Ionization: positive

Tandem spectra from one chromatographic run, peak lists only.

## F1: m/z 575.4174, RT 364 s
159.1213=35|173.1339=41|226.0771=40|239.1411=34|299.1596=49|395.3672=173|396.3761=60|413.3810=82|506.2440=35|535.2701=750|536.2706=99|572.0239=46|575.4127=1000

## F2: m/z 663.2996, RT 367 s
95.0858=49|121.1008=42|130.0643=56|133.0998=51|135.1168=81|170.0281=47|184.1145=47|186.1293=41|189.1631=48|198.1260=44|199.1349=51|200.1434=166|217.1929=89|226.1594=53|228.1735=41|240.1725=45|285.0227=76|287.0181=40|309.2454=109|310.2530=1000|311.2587=311|312.2671=80|326.2480=275|338.1937=62|356.2064=214|374.2151=410|375.2167=126|391.0997=95|393.1007=38|470.3230=91|471.3331=46|503.2231=937|504.2286=254|505.2228=318|506.2251=49|661.4076=60

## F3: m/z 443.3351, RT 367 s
109.1023=65|121.0994=83|126.9696=79|155.0122=138|229.0351=72|239.1752=76|241.1944=128|309.1098=72|311.1296=66|313.1264=95|330.1133=94|335.1679=71|342.1148=470|343.1131=112|344.1214=323|345.1315=114|346.1218=182|357.1375=85|359.1500=142|360.1610=80|363.1331=65|373.1302=61|374.1009=205|375.1154=55|375.1387=85|375.2529=81|376.1056=93|377.1314=58|378.1029=63|383.0797=61|383.1274=76|395.2128=117|418.1942=71|443.3324=1000

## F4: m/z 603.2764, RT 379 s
106.0654=50|118.0657=128|130.0173=43|134.0596=65|135.0683=88|136.0749=62|150.0548=123|150.0929=56|165.0909=101|182.0277=58|191.9629=95|198.0221=302|199.0253=32|200.0380=694|201.0411=62|327.0322=1000|328.0342=172|329.0291=320|330.0313=40|410.3065=34

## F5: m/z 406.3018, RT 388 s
93.0678=107|95.0889=108|132.9590=111|281.1773=127|299.1815=107|317.1725=89|317.1934=115|345.2771=330|346.2805=79|349.1841=103|406.3026=1000

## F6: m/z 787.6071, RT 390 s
401.2691=290|402.2689=234|405.2979=1000|406.3000=290|407.3015=61|411.2552=38|524.5007=33|525.5087=62

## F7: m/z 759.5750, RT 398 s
379.2822=216|380.2860=57|403.2823=1000|404.2859=265|405.2895=35

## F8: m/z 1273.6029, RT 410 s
525.1801=32|581.2435=395|582.2466=122|637.3058=1000|638.3088=373|639.3107=73

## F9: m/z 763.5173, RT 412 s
124.0872=39|208.0637=34|343.1703=37|362.3073=41|381.2969=446|382.3036=105|403.2831=1000|404.2862=319|405.2844=80|464.2895=59|465.2832=50|593.2750=45|760.5025=46|760.9885=47|761.5037=42|763.5193=664

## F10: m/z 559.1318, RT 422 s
95.0848=30|225.0530=40|287.0060=30|299.0667=37|301.0609=38|301.2101=36|357.0681=40|557.2580=53|557.3609=33|559.1306=1000

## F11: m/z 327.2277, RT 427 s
79.0545=54|82.0739=43|83.0865=56|93.0697=78|95.0873=142|97.0607=47|97.0998=64|109.0996=53|110.1059=62|121.1008=162|123.1153=50|135.1177=82|136.1189=52|139.1135=97|149.1346=96|150.1361=84|151.0763=50|164.1529=63|177.1623=41|191.1792=45|193.0852=41|197.0770=74|248.2477=76|284.2963=100|307.3051=42|327.2261=1000

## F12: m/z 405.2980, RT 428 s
321.2081=108|339.2213=164|360.3202=188|361.3265=38|402.3704=34|403.2837=84|405.2980=1000
